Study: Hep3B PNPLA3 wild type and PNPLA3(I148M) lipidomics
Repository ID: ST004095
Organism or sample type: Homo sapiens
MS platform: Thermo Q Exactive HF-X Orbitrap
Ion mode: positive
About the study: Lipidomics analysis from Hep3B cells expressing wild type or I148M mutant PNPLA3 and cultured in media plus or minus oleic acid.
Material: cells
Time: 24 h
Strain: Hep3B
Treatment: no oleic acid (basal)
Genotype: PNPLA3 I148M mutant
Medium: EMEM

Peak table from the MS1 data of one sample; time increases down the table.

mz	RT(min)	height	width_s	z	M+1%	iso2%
944.855	21.15	4.1e6	18	1	92	-
1841.647	21.15	2.7e6	3	1	134	-
967.881	21.15	2.0e6	15	-	-	-
537.535	21.15	9.1e5	18	-	-	-
202.180	21.15	6.9e5	8	-	-	-
896.933	21.16	5.8e6	4	-	-	-
912.839	21.16	5.3e6	5	-	-	-
1797.591	21.16	5.1e6	4	-	-	-
897.922	21.16	3.5e6	4	-	-	-
226.210	21.16	2.0e6	6	-	-	-
226.461	21.16	1.1e6	4	-	-	-
1770.575	21.18	3.5e6	4	1	147	82
1815.633	21.18	3.3e6	6	1	131	-
226.204	21.18	2.1e6	6	-	-	-
921.865	21.20	3.2e6	4	-	-	-
679.634	21.20	9.4e5	12	-	-	-
1744.546	21.22	6.3e6	5	1	115	79
871.247	21.22	3.8e6	7	-	-	-
214.469	21.22	3.5e6	13	-	-	-
886.487	21.22	3.5e6	6	-	-	-
219.700	21.22	3.4e6	5	-	-	-
219.706	21.22	2.8e6	6	-	-	-
887.501	21.22	2.5e6	7	-	-	-
872.239	21.22	2.1e6	6	-	-	-
219.951	21.22	2.0e6	6	-	-	-
219.957	21.22	1.8e6	4	-	-	-
302.790	21.22	1.6e6	11	-	-	-
584.472	21.22	1.3e6	16	-	-	-
640.603	21.23	3.0e6	8	-	-	-
438.379	21.23	1.4e6	29	-	-	-
703.654	21.23	1.1e6	42	-	-	-
1475.369	21.25	5.5e6	5	1	118	72
1718.539	21.25	3.2e6	5	1	145	91
1501.385	21.26	6.8e6	5	1	129	61
1692.520	21.26	5.3e6	4	1	113	-
845.563	21.26	4.5e6	5	1	62	-
213.202	21.26	2.3e6	5	-	-	-
302.794	21.26	1.4e6	12	-	-	-
549.488	21.26	1.1e6	6	-	-	-
639.581	21.26	8.8e5	15	-	-	-
860.126	21.28	4.5e6	4	-	-	-
213.196	21.28	2.4e6	6	-	-	-
658.595	21.28	1.7e6	52	-	-	-
556.442	21.28	1.4e6	36	-	-	-
496.421	21.28	9.3e5	226	-	-	-
1315.202	21.29	6.3e6	7	1	97	48
1450.359	21.29	3.1e6	4	-	-	-
994.880	21.29	2.5e6	7	1	96	-
631.565	21.29	1.4e6	6	-	-	-
1237.156	21.31	4.9e6	4	1	112	-
1859.723	21.31	3.1e6	3	1	125	104
910.791	21.31	3.0e6	5	-	-	-
1834.711	21.31	2.6e6	4	1	75	-
1449.355	21.31	2.1e6	4	-	-	-
671.574	21.31	2.0e6	5	1	50	-
1527.400	21.31	2.0e6	10	1	121	61
608.569	21.31	1.1e6	3	-	-	-
1912.759	21.31	9.8e5	4	1	114	-
604.538	21.31	8.8e5	5	-	-	-
960.861	21.31	8.2e5	4	-	-	-
468.389	21.31	7.6e5	26	-	-	-
1807.694	21.32	6.2e6	4	1	117	82
243.211	21.32	2.6e6	5	-	-	-
614.587	21.32	2.1e6	4	-	-	-
257.226	21.32	1.9e6	5	-	-	-
1885.739	21.32	1.9e6	4	1	137	93
259.242	21.32	1.6e6	5	-	-	-
215.179	21.32	1.6e6	6	-	-	-
273.257	21.32	1.3e6	4	-	-	-
247.242	21.32	1.3e6	6	-	-	-
1833.708	21.32	1.3e6	4	-	-	-
219.210	21.32	1.1e6	3	-	-	-
925.762	21.32	1.0e6	5	-	-	-
229.195	21.32	1.0e6	5	-	-	-
233.226	21.32	9.1e5	5	-	-	-
203.179	21.32	8.9e5	5	-	-	-
201.164	21.32	8.2e5	4	-	-	-
244.214	21.32	8.0e5	3	-	-	-
246.243	21.32	5.7e5	8	-	-	-
1341.219	21.34	6.8e6	5	1	110	53
968.864	21.34	6.3e6	6	1	60	-
1367.234	21.34	6.1e6	7	1	103	58
697.589	21.34	5.1e6	5	1	60	-
663.453	21.34	4.2e6	23	-	-	-
954.847	21.34	2.4e6	6	-	-	-
287.273	21.34	1.5e6	6	-	-	-
723.511	21.34	1.0e6	19	-	-	-
420.318	21.34	8.9e5	17	-	-	-
367.336	21.34	8.5e5	12	-	-	-
371.435	21.34	6.5e5	5	-	-	-
744.665	21.35	2.5e6	5	-	-	-
987.833	21.35	1.7e6	5	1	64	-
727.638	21.35	1.1e6	4	-	-	-
949.819	21.35	1.1e6	5	1	56	-
713.563	21.35	1.1e6	5	-	-	-
256.263	21.35	8.5e5	19	-	-	-
452.394	21.35	8.0e5	26	-	-	-
394.352	21.35	8.0e5	6	-	-	-
649.592	21.35	8.0e5	4	-	-	-
688.635	21.35	5.6e5	12	-	-	-
